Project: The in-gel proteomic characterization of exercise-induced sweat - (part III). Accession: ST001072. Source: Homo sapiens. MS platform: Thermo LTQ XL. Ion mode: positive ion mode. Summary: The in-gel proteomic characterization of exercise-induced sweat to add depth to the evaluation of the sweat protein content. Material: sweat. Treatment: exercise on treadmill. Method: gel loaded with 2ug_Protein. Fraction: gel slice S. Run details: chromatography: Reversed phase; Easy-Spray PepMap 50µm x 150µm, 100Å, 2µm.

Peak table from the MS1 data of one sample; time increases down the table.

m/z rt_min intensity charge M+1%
677.396 33.59 2.1e5 1 37
1113.061 33.59 1.7e5 2 113
805.454 33.59 1.6e5 1 36
1105.561 33.59 1.5e5 - -
736.702 33.59 1.2e5 3 116
530.328 33.59 1.1e5 1 25
748.050 33.59 1.0e5 - -
1234.603 33.59 9.9e4 1 63
934.496 33.59 7.4e4 1 53
417.244 33.59 7.4e4 - -
1048.539 33.59 5.2e4 - -
884.394 33.59 4.9e4 - -
1124.052 33.59 4.3e4 2 125
553.283 33.59 3.7e4 2 34
1088.534 33.59 3.7e4 - -
711.839 33.59 3.6e4 - -
1217.575 33.59 3.3e4 1 63
736.373 33.59 3.2e4 - -
617.805 33.59 2.8e4 - -
788.427 33.59 2.6e4 - -
647.322 33.59 1.7e4 - -
1194.608 33.59 1.6e4 - -
670.924 33.59 1.6e4 - -
897.909 33.84 4.7e5 2 92
777.386 33.84 3.7e4 1 35
708.345 33.84 2.4e4 2 67
908.899 33.84 2.1e4 2 87
890.471 33.84 1.7e4 1 55
752.387 33.84 1.6e4 - -
751.719 33.98 1.7e4 - -
850.206 34.38 5.1e4 - -
850.006 34.38 4.4e4 - -
850.608 34.38 3.3e4 - -
914.398 34.38 2.4e4 - -
708.507 34.38 1.6e4 - -
682.345 34.63 2.3e4 3 104
595.299 34.76 2.5e4 2 75
767.729 35.03 1.3e5 - -
768.397 35.03 2.0e4 - -
878.922 35.18 8.0e4 1 19
703.539 35.18 5.4e4 - -
703.339 35.18 4.7e4 - -
703.740 35.18 4.0e4 - -
878.671 35.18 3.7e4 2 167
853.406 35.18 2.1e4 2 71
703.941 35.18 1.8e4 - -
970.969 35.32 1.2e6 2 98
740.399 35.32 1.1e5 2 89
981.959 35.32 6.9e4 2 108
989.942 35.32 3.8e4 2 100
774.866 35.32 3.3e4 2 88
848.399 35.32 3.2e4 2 118
992.950 35.32 3.2e4 2 108
904.942 35.32 2.9e4 2 113
1420.667 35.32 2.3e4 - -
999.478 35.32 2.2e4 2 82
1000.932 35.32 2.0e4 2 87
1548.725 35.32 1.5e4 1 79
762.725 35.60 1.8e4 - -
760.368 35.73 2.1e4 - -
760.168 35.87 3.4e4 - -
759.967 35.87 2.4e4 - -
961.964 36.14 1.5e4 2 136
761.729 36.27 8.7e5 3 125
605.302 36.27 7.4e4 2 60
1108.551 36.27 6.7e4 1 56
1209.598 36.27 5.4e4 1 70
994.508 36.27 5.4e4 - -
1143.594 36.27 3.8e4 - -
465.280 36.27 2.9e4 - -
458.187 36.27 2.4e4 - -
662.346 36.27 2.2e4 - -
926.066 36.27 2.0e4 3 130
596.298 36.27 1.9e4 - -
555.281 36.27 1.6e4 - -
1043.510 36.40 1.1e5 - -
903.182 36.40 2.8e4 2 66
763.171 36.40 2.4e4 - -
903.934 36.40 2.0e4 - -
1072.575 36.40 1.7e4 1 71
722.948 36.40 1.6e4 - -
953.464 36.40 1.5e4 - -
768.393 36.54 2.0e4 - -
1057.512 37.50 2.3e4 2 104
961.659 37.64 8.3e4 - -
744.073 37.64 6.4e4 - -
961.258 37.64 5.0e4 - -
874.475 37.64 4.3e4 2 55
1008.541 37.64 3.3e4 - -
874.225 37.64 2.5e4 2 164
961.058 37.64 2.5e4 - -
903.434 37.64 1.8e4 - -
762.727 37.79 1.7e5 1 11
728.197 37.79 1.0e5 - -
728.397 37.79 1.0e5 - -
910.243 37.79 9.6e4 - -
763.060 37.79 8.6e4 - -
909.993 37.79 7.7e4 2 56
728.597 37.79 6.9e4 - -
727.996 37.79 4.5e4 1 39
